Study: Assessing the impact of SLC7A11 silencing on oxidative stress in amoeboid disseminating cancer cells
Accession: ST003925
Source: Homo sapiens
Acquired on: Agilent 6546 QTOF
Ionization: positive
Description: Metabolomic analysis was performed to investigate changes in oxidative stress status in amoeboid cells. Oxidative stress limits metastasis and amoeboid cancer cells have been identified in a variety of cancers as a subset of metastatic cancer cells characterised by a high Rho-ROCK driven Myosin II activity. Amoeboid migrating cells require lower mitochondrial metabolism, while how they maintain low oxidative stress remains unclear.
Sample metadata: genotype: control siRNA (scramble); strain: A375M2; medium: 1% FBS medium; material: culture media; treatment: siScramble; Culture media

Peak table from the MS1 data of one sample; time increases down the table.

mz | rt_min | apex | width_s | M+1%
539.142 | 6.58 | 5.4e3 | 6 | -
167.996 | 6.60 | 3.3e4 | 12 | -
327.981 | 6.60 | 1.5e4 | 15 | -
423.133 | 6.60 | 1.1e4 | 15 | 37
256.110 | 6.60 | 1.0e4 | 8 | -
343.043 | 6.60 | 9.2e3 | 10 | -
152.018 | 6.60 | 9.2e3 | 13 | -
510.946 | 6.60 | 7.5e3 | 9 | -
281.060 | 6.60 | 6.7e3 | 8 | -
269.043 | 6.60 | 6.3e3 | 8 | -
106.013 | 6.60 | 5.8e3 | 8 | -
439.111 | 6.61 | 2.1e4 | 18 | 29
519.921 | 6.61 | 1.5e4 | 14 | -
689.988 | 6.61 | 5.4e3 | 11 | -
653.020 | 6.61 | 5.3e3 | 17 | -
349.963 | 6.63 | 5.5e3 | 14 | -
514.028 | 6.66 | 7.2e3 | 33 | -
374.908 | 6.66 | 6.7e3 | 12 | -
276.094 | 6.68 | 1.7e4 | 24 | -
196.916 | 6.68 | 5.4e3 | 13 | -
311.073 | 6.68 | 5.4e3 | 17 | -
683.975 | 6.70 | 1.3e4 | 22 | 21
705.957 | 6.70 | 7.6e3 | 27 | -
408.035 | 6.70 | 7.1e3 | 22 | -
277.078 | 6.71 | 3.1e4 | 20 | -
286.174 | 6.71 | 2.5e4 | 6 | -
310.078 | 6.71 | 2.3e4 | 11 | -
150.054 | 6.71 | 1.7e4 | 4 | -
266.079 | 6.71 | 1.0e4 | 22 | -
249.083 | 6.71 | 1.0e4 | 16 | -
112.050 | 6.71 | 9.7e3 | 4 | -
465.205 | 6.71 | 7.8e3 | 4 | -
271.124 | 6.71 | 7.3e3 | 5 | -
151.047 | 6.71 | 6.1e3 | 14 | -
508.013 | 6.73 | 2.6e4 | 25 | -
254.112 | 6.73 | 2.3e4 | 18 | -
661.994 | 6.73 | 2.2e4 | 14 | 23
210.104 | 6.73 | 2.0e4 | 14 | -
249.053 | 6.73 | 1.5e4 | 17 | -
523.979 | 6.73 | 1.3e4 | 18 | 29
136.038 | 6.73 | 1.2e4 | 18 | -
220.067 | 6.73 | 1.0e4 | 17 | -
250.102 | 6.73 | 9.6e3 | 14 | -
472.044 | 6.73 | 9.0e3 | 11 | -
795.093 | 6.73 | 9.0e3 | 10 | 34
124.036 | 6.73 | 9.0e3 | 11 | -
112.038 | 6.73 | 8.8e3 | 12 | -
668.008 | 6.73 | 7.7e3 | 22 | -
699.942 | 6.73 | 7.3e3 | 15 | -
104.106 | 6.73 | 6.0e3 | 26 | -
245.148 | 6.73 | 5.9e3 | 10 | -
971.059 | 6.73 | 5.2e3 | 9 | -
977.074 | 6.73 | 5.2e3 | 10 | -
757.146 | 6.75 | 3.3e4 | 7 | 30
182.044 | 6.75 | 1.8e4 | 15 | -
587.199 | 6.75 | 1.7e4 | 9 | 26
470.055 | 6.75 | 1.6e4 | 14 | 36
603.165 | 6.75 | 1.2e4 | 10 | -
852.299 | 6.75 | 1.1e4 | 7 | 44
139.085 | 6.75 | 1.0e4 | 14 | -
801.107 | 6.75 | 8.2e3 | 8 | -
933.108 | 6.75 | 7.4e3 | 8 | 34
244.128 | 6.75 | 6.8e3 | 16 | -
101.070 | 6.75 | 5.8e3 | 22 | -
679.151 | 6.75 | 5.8e3 | 7 | -
502.004 | 6.75 | 5.2e3 | 11 | -
123.067 | 6.76 | 2.8e4 | 5 | -
107.072 | 6.76 | 1.8e4 | 5 | -
492.046 | 6.76 | 1.6e4 | 20 | 20
105.044 | 6.76 | 1.5e4 | 5 | -
108.044 | 6.76 | 1.4e4 | 9 | -
167.080 | 6.76 | 1.3e4 | 14 | -
122.059 | 6.76 | 1.3e4 | 6 | -
779.125 | 6.76 | 1.2e4 | 9 | 38
763.162 | 6.76 | 1.2e4 | 8 | 26
153.081 | 6.76 | 1.2e4 | 5 | -
137.046 | 6.76 | 1.1e4 | 5 | -
955.087 | 6.76 | 6.8e3 | 10 | 34
741.170 | 6.76 | 6.5e3 | 7 | 35
118.085 | 6.76 | 6.2e3 | 19 | -
646.027 | 6.76 | 6.0e3 | 14 | -
138.054 | 6.76 | 5.8e3 | 13 | -
109.051 | 6.76 | 5.5e3 | 5 | -
231.096 | 6.78 | 3.2e4 | 7 | 18
253.078 | 6.78 | 1.2e4 | 9 | -
213.085 | 6.78 | 1.1e4 | 8 | -
582.187 | 6.78 | 1.1e4 | 9 | 40
157.096 | 6.78 | 9.6e3 | 7 | -
153.039 | 6.78 | 9.3e3 | 4 | -
110.034 | 6.78 | 9.2e3 | 5 | -
445.005 | 6.78 | 7.9e3 | 9 | -
470.068 | 6.78 | 7.3e3 | 14 | -
540.158 | 6.78 | 7.0e3 | 6 | -
785.144 | 6.78 | 7.0e3 | 8 | -
246.933 | 6.78 | 6.1e3 | 11 | -
314.180 | 6.80 | 2.1e4 | 23 | -
202.179 | 6.80 | 1.1e4 | 6 | -
263.112 | 6.80 | 6.1e3 | 13 | -
509.016 | 6.80 | 5.4e3 | 23 | -
164.081 | 6.81 | 1.7e4 | 10 | -
136.086 | 6.81 | 1.7e4 | 13 | -
108.055 | 6.81 | 1.3e4 | 14 | -
111.054 | 6.81 | 1.2e4 | 14 | -
139.049 | 6.81 | 1.1e4 | 11 | -
207.123 | 6.81 | 8.0e3 | 13 | -
613.155 | 6.81 | 7.2e3 | 4 | -
574.218 | 6.81 | 6.3e3 | 9 | -
135.055 | 6.81 | 5.7e3 | 9 | -
590.184 | 6.81 | 5.3e3 | 6 | -
689.992 | 6.81 | 5.2e3 | 20 | -
441.163 | 6.83 | 1.5e4 | 7 | -
495.032 | 6.83 | 1.0e4 | 6 | -
112.086 | 6.83 | 8.1e3 | 8 | -
197.127 | 6.85 | 3.0e4 | 5 | -
158.091 | 6.85 | 1.8e4 | 6 | -
256.175 | 6.85 | 1.6e4 | 5 | -
599.322 | 6.85 | 1.3e4 | 4 | -
175.118 | 6.85 | 1.2e4 | 5 | -
325.086 | 6.85 | 1.2e4 | 6 | -
174.110 | 6.85 | 1.1e4 | 5 | -
213.122 | 6.85 | 9.7e3 | 5 | -
142.085 | 6.85 | 8.5e3 | 9 | -
463.143 | 6.85 | 5.5e3 | 6 | -
284.129 | 6.85 | 5.3e3 | 8 | -
258.143 | 6.86 | 1.9e4 | 5 | -
116.070 | 6.86 | 8.4e3 | 6 | -
169.132 | 6.86 | 6.4e3 | 5 | -
224.101 | 6.86 | 5.7e3 | 8 | -
254.159 | 6.86 | 5.4e3 | 5 | -
195.120 | 6.88 | 3.3e4 | 8 | -
367.992 | 6.88 | 2.6e4 | 8 | 13
330.033 | 6.88 | 1.6e4 | 19 | 22
200.075 | 6.88 | 1.1e4 | 9 | -
768.346 | 6.88 | 9.9e3 | 5 | -
588.824 | 6.88 | 8.7e3 | 10 | -
440.858 | 6.88 | 8.5e3 | 12 | -
174.122 | 6.88 | 8.2e3 | 8 | -
307.146 | 6.88 | 6.5e3 | 7 | -
565.935 | 6.88 | 6.5e3 | 7 | -
412.861 | 6.90 | 2.6e4 | 20 | -
499.085 | 6.90 | 2.5e4 | 7 | 18
176.065 | 6.90 | 2.3e4 | 7 | -
242.915 | 6.90 | 2.0e4 | 9 | -
477.104 | 6.90 | 1.9e4 | 7 | 23
456.825 | 6.90 | 1.0e4 | 8 | -
383.959 | 6.90 | 1.0e4 | 8 | -
610.805 | 6.90 | 8.9e3 | 8 | -
543.954 | 6.90 | 8.9e3 | 8 | -
153.021 | 6.90 | 7.6e3 | 13 | -
476.199 | 6.90 | 6.9e3 | 5 | -
515.050 | 6.90 | 6.8e3 | 7 | -
632.786 | 6.90 | 6.1e3 | 9 | -
465.959 | 6.90 | 6.1e3 | 7 | -
450.810 | 6.90 | 6.0e3 | 8 | -
654.768 | 6.90 | 5.4e3 | 7 | -
470.182 | 6.90 | 5.3e3 | 5 | -
239.101 | 6.91 | 3.0e4 | 8 | 14
216.053 | 6.91 | 3.0e4 | 17 | -
285.164 | 6.91 | 2.4e4 | 8 | 28
416.258 | 6.91 | 2.4e4 | 7 | 36
170.048 | 6.91 | 1.8e4 | 16 | -
434.843 | 6.91 | 1.6e4 | 10 | -
202.923 | 6.91 | 1.5e4 | 19 | -
399.108 | 6.91 | 1.3e4 | 7 | -
454.216 | 6.91 | 1.3e4 | 6 | 25
352.014 | 6.91 | 1.2e4 | 8 | 30
463.116 | 6.91 | 1.0e4 | 10 | -
295.066 | 6.91 | 9.0e3 | 4 | -
285.175 | 6.91 | 8.2e3 | 5 | -
426.152 | 6.91 | 8.1e3 | 6 | -
521.973 | 6.91 | 7.8e3 | 8 | -
389.973 | 6.91 | 7.6e3 | 8 | -
268.014 | 6.91 | 7.1e3 | 9 | -
438.239 | 6.91 | 6.9e3 | 6 | -
170.056 | 6.91 | 6.9e3 | 5 | -
521.066 | 6.91 | 6.3e3 | 7 | -
443.976 | 6.91 | 6.0e3 | 7 | -
317.113 | 6.91 | 5.6e3 | 7 | -
361.983 | 6.91 | 5.5e3 | 15 | -
594.209 | 6.91 | 5.2e3 | 6 | -
267.143 | 6.93 | 2.1e4 | 7 | 22
204.133 | 6.93 | 1.9e4 | 4 | -
308.063 | 6.93 | 1.1e4 | 8 | -
535.197 | 6.93 | 5.4e3 | 4 | -
112.050 | 6.95 | 3.1e4 | 4 | -
290.121 | 6.95 | 1.8e4 | 4 | -
183.111 | 6.95 | 1.3e4 | 8 | -
137.045 | 6.95 | 1.1e4 | 8 | -
220.035 | 6.95 | 1.1e4 | 5 | -
312.103 | 6.95 | 8.6e3 | 4 | -
302.121 | 6.95 | 7.4e3 | 6 | -
285.104 | 6.95 | 6.7e3 | 7 | -
351.120 | 6.96 | 3.5e4 | 5 | 24
482.214 | 6.96 | 1.9e4 | 6 | 25
226.043 | 6.96 | 1.5e4 | 6 | -
363.152 | 6.96 | 1.5e4 | 4 | -
532.193 | 6.96 | 1.3e4 | 4 | -
417.970 | 6.96 | 1.3e4 | 5 | -
385.134 | 6.96 | 1.0e4 | 4 | -
466.237 | 6.96 | 8.8e3 | 5 | 45
306.115 | 6.96 | 5.9e3 | 6 | -
313.148 | 6.96 | 5.6e3 | 10 | -
137.059 | 6.98 | 3.5e4 | 5 | -
284.122 | 6.98 | 2.8e4 | 6 | 12
238.117 | 6.98 | 2.4e4 | 7 | -
117.056 | 6.98 | 1.8e4 | 5 | -
260.195 | 6.98 | 1.5e4 | 5 | -
401.099 | 6.98 | 1.3e4 | 4 | -
108.080 | 6.98 | 1.2e4 | 5 | -
220.026 | 6.98 | 9.2e3 | 7 | -
137.086 | 6.98 | 9.0e3 | 4 | -
585.094 | 6.98 | 8.5e3 | 4 | -
335.143 | 6.98 | 8.0e3 | 5 | -
113.070 | 6.98 | 6.3e3 | 13 | -
101.038 | 6.98 | 5.4e3 | 5 | -
380.011 | 6.98 | 5.3e3 | 4 | -
199.052 | 7.00 | 2.6e4 | 6 | -
579.985 | 7.00 | 2.0e4 | 6 | -
404.024 | 7.00 | 1.7e4 | 6 | 27
410.040 | 7.00 | 1.7e4 | 6 | 19
247.073 | 7.00 | 1.7e4 | 6 | 14
182.089 | 7.00 | 1.4e4 | 7 | -
427.179 | 7.00 | 1.4e4 | 7 | 25
449.161 | 7.00 | 1.4e4 | 7 | -
330.200 | 7.00 | 1.3e4 | 6 | -
316.134 | 7.00 | 1.1e4 | 15 | -
601.967 | 7.00 | 1.1e4 | 6 | -
586.001 | 7.00 | 1.1e4 | 7 | -
524.188 | 7.00 | 9.3e3 | 4 | 26
288.105 | 7.00 | 7.6e3 | 6 | -
120.011 | 7.00 | 7.6e3 | 5 | -
607.981 | 7.00 | 6.8e3 | 6 | -
151.982 | 7.00 | 6.5e3 | 4 | -
258.131 | 7.00 | 5.7e3 | 23 | -
564.013 | 7.00 | 5.5e3 | 5 | -
126.000 | 7.00 | 5.4e3 | 5 | -
491.141 | 7.00 | 5.3e3 | 6 | -
169.096 | 7.01 | 3.2e4 | 5 | 13
201.068 | 7.01 | 1.1e4 | 6 | -
288.073 | 7.01 | 9.3e3 | 4 | -
535.116 | 7.01 | 7.3e3 | 6 | -
777.930 | 7.01 | 6.2e3 | 6 | -
357.185 | 7.01 | 6.0e3 | 5 | -
230.137 | 7.01 | 6.0e3 | 20 | -
274.070 | 7.01 | 5.1e3 | 4 | -
675.136 | 7.03 | 7.8e3 | 5 | -
266.111 | 7.03 | 6.3e3 | 10 | -
143.080 | 7.05 | 3.2e4 | 11 | -
581.184 | 7.05 | 2.7e4 | 5 | 32
508.013 | 7.05 | 2.6e4 | 7 | 19
304.148 | 7.05 | 2.4e4 | 5 | -
355.141 | 7.05 | 1.9e4 | 5 | -
182.043 | 7.05 | 1.8e4 | 6 | -
254.111 | 7.05 | 1.5e4 | 7 | -
249.053 | 7.05 | 1.2e4 | 5 | -
661.994 | 7.05 | 1.2e4 | 6 | -
425.185 | 7.05 | 1.0e4 | 4 | -
174.122 | 7.05 | 9.7e3 | 4 | -
470.057 | 7.05 | 9.4e3 | 5 | -
779.125 | 7.05 | 9.0e3 | 5 | -
668.010 | 7.05 | 7.7e3 | 5 | -
124.036 | 7.05 | 7.6e3 | 7 | -
266.079 | 7.05 | 7.1e3 | 6 | -
523.979 | 7.05 | 7.0e3 | 7 | -
785.144 | 7.05 | 5.9e3 | 4 | -
408.035 | 7.05 | 5.9e3 | 5 | -
244.127 | 7.05 | 5.9e3 | 6 | -
332.190 | 7.05 | 5.5e3 | 9 | -
112.038 | 7.05 | 5.4e3 | 8 | -
220.068 | 7.06 | 3.4e4 | 5 | -
441.162 | 7.06 | 3.3e4 | 5 | 17
326.130 | 7.06 | 3.3e4 | 6 | 17
276.093 | 7.06 | 2.2e4 | 7 | -
587.199 | 7.06 | 2.1e4 | 5 | -
492.046 | 7.06 | 1.6e4 | 6 | 22
603.166 | 7.06 | 1.3e4 | 5 | -
152.031 | 7.06 | 1.1e4 | 6 | -
683.976 | 7.06 | 9.4e3 | 7 | -
463.144 | 7.06 | 8.9e3 | 5 | -
529.994 | 7.06 | 8.7e3 | 6 | -
514.029 | 7.06 | 8.4e3 | 6 | -
609.182 | 7.06 | 8.4e3 | 4 | -
151.046 | 7.06 | 7.3e3 | 6 | -
108.043 | 7.06 | 7.3e3 | 7 | -
763.161 | 7.06 | 7.1e3 | 4 | -
136.038 | 7.06 | 7.0e3 | 6 | -
250.101 | 7.06 | 6.8e3 | 5 | -
801.106 | 7.06 | 6.3e3 | 4 | -
213.085 | 7.06 | 5.8e3 | 13 | -
689.990 | 7.06 | 5.7e3 | 5 | -
277.091 | 7.06 | 5.6e3 | 9 | -
228.085 | 7.08 | 8.1e3 | 5 | -
115.074 | 7.08 | 8.0e3 | 6 | -
705.955 | 7.08 | 6.4e3 | 8 | -
184.059 | 7.08 | 5.9e3 | 9 | -
576.154 | 7.08 | 5.6e3 | 4 | -
574.120 | 7.10 | 2.6e4 | 6 | 31
370.125 | 7.10 | 2.2e4 | 7 | -
554.172 | 7.10 | 1.1e4 | 5 | -
237.131 | 7.11 | 2.3e4 | 7 | 15
164.080 | 7.11 | 1.8e4 | 6 | -
229.117 | 7.11 | 1.1e4 | 8 | -
471.020 | 7.11 | 1.0e4 | 6 | -
158.080 | 7.11 | 9.5e3 | 7 | -
502.983 | 7.11 | 8.5e3 | 4 | -
301.075 | 7.11 | 7.6e3 | 8 | -
138.101 | 7.11 | 7.4e3 | 5 | -
332.022 | 7.11 | 5.9e3 | 30 | -
157.079 | 7.11 | 5.6e3 | 8 | -
108.055 | 7.13 | 1.5e4 | 6 | -
134.070 | 7.13 | 1.2e4 | 8 | -
111.054 | 7.13 | 1.2e4 | 6 | -
193.105 | 7.13 | 1.1e4 | 7 | -
325.086 | 7.13 | 7.2e3 | 5 | -
495.032 | 7.13 | 6.3e3 | 4 | -
107.059 | 7.13 | 6.1e3 | 11 | -
263.112 | 7.13 | 6.0e3 | 7 | -
123.078 | 7.15 | 2.9e4 | 6 | -
168.062 | 7.15 | 2.8e4 | 5 | -
124.086 | 7.15 | 2.4e4 | 8 | -
170.091 | 7.15 | 1.8e4 | 6 | -
401.163 | 7.15 | 1.4e4 | 6 | -
146.080 | 7.15 | 1.3e4 | 6 | -
104.070 | 7.15 | 1.1e4 | 4 | -
251.148 | 7.15 | 1.1e4 | 6 | -
423.145 | 7.15 | 9.5e3 | 7 | -
139.049 | 7.15 | 7.4e3 | 8 | -
207.122 | 7.15 | 6.2e3 | 5 | -
176.081 | 7.15 | 6.2e3 | 9 | -
246.073 | 7.15 | 5.4e3 | 4 | -
122.026 | 7.16 | 3.2e4 | 5 | -
158.959 | 7.16 | 2.4e4 | 7 | -
109.075 | 7.16 | 2.1e4 | 6 | -
176.970 | 7.16 | 1.4e4 | 7 | -
256.164 | 7.16 | 1.3e4 | 13 | -
284.122 | 7.16 | 1.1e4 | 4 | -
146.059 | 7.16 | 1.1e4 | 7 | -
238.117 | 7.16 | 8.6e3 | 6 | -
125.070 | 7.16 | 8.2e3 | 22 | -
320.071 | 7.18 | 3.6e4 | 5 | 16
404.024 | 7.18 | 3.1e4 | 6 | -
410.039 | 7.18 | 2.5e4 | 6 | 16
323.129 | 7.18 | 2.1e4 | 6 | 21
151.982 | 7.18 | 2.1e4 | 5 | -
199.070 | 7.18 | 2.0e4 | 8 | -
126.000 | 7.18 | 2.0e4 | 5 | -
601.966 | 7.18 | 1.5e4 | 6 | -
100.021 | 7.18 | 1.3e4 | 5 | -
120.010 | 7.18 | 1.3e4 | 5 | -
277.029 | 7.18 | 1.2e4 | 5 | -
755.949 | 7.18 | 1.0e4 | 5 | -
777.930 | 7.18 | 8.8e3 | 6 | -
769.091 | 7.18 | 8.5e3 | 4 | -
564.009 | 7.18 | 8.4e3 | 4 | -
217.061 | 7.18 | 7.7e3 | 6 | -
799.911 | 7.18 | 7.4e3 | 5 | -
426.006 | 7.18 | 6.5e3 | 5 | -
761.960 | 7.18 | 6.2e3 | 6 | -
449.160 | 7.18 | 5.5e3 | 4 | -
945.050 | 7.18 | 5.4e3 | 4 | -
586.000 | 7.20 | 1.3e4 | 7 | 23
648.126 | 7.20 | 1.2e4 | 7 | 36
311.151 | 7.20 | 8.6e3 | 9 | -
607.981 | 7.20 | 7.5e3 | 6 | -
623.947 | 7.20 | 5.7e3 | 4 | -
356.145 | 7.20 | 5.3e3 | 10 | -
144.101 | 7.21 | 1.9e4 | 7 | -
416.257 | 7.21 | 8.0e3 | 5 | -
165.030 | 7.23 | 2.5e4 | 8 | -
249.081 | 7.23 | 2.1e4 | 10 | -
283.066 | 7.23 | 2.0e4 | 5 | -
527.162 | 7.23 | 2.0e4 | 5 | -
354.149 | 7.23 | 1.8e4 | 6 | -
432.235 | 7.23 | 1.8e4 | 5 | -
511.195 | 7.23 | 1.8e4 | 5 | -
549.144 | 7.23 | 1.4e4 | 5 | -
725.105 | 7.23 | 1.3e4 | 6 | -
545.245 | 7.23 | 1.1e4 | 5 | -
533.169 | 7.23 | 9.1e3 | 5 | -
414.151 | 7.23 | 8.9e3 | 5 | -
747.085 | 7.23 | 8.8e3 | 5 | -
423.134 | 7.23 | 8.2e3 | 4 | -
658.256 | 7.23 | 7.9e3 | 4 | -
700.926 | 7.23 | 7.3e3 | 9 | -
799.259 | 7.23 | 7.0e3 | 4 | -
533.182 | 7.23 | 6.9e3 | 4 | -
436.975 | 7.23 | 6.8e3 | 7 | -
769.070 | 7.23 | 6.2e3 | 7 | -
481.002 | 7.25 | 2.7e4 | 7 | -
439.110 | 7.25 | 2.7e4 | 5 | 25
396.895 | 7.25 | 1.5e4 | 31 | -
555.159 | 7.25 | 1.5e4 | 7 | 29
703.124 | 7.25 | 1.4e4 | 6 | 31
418.877 | 7.25 | 1.3e4 | 8 | -
269.108 | 7.25 | 1.3e4 | 7 | -
201.111 | 7.25 | 1.2e4 | 6 | -
656.964 | 7.25 | 1.2e4 | 7 | -
110.974 | 7.25 | 1.2e4 | 22 | -
465.039 | 7.25 | 1.1e4 | 9 | -
771.267 | 7.25 | 1.1e4 | 4 | -
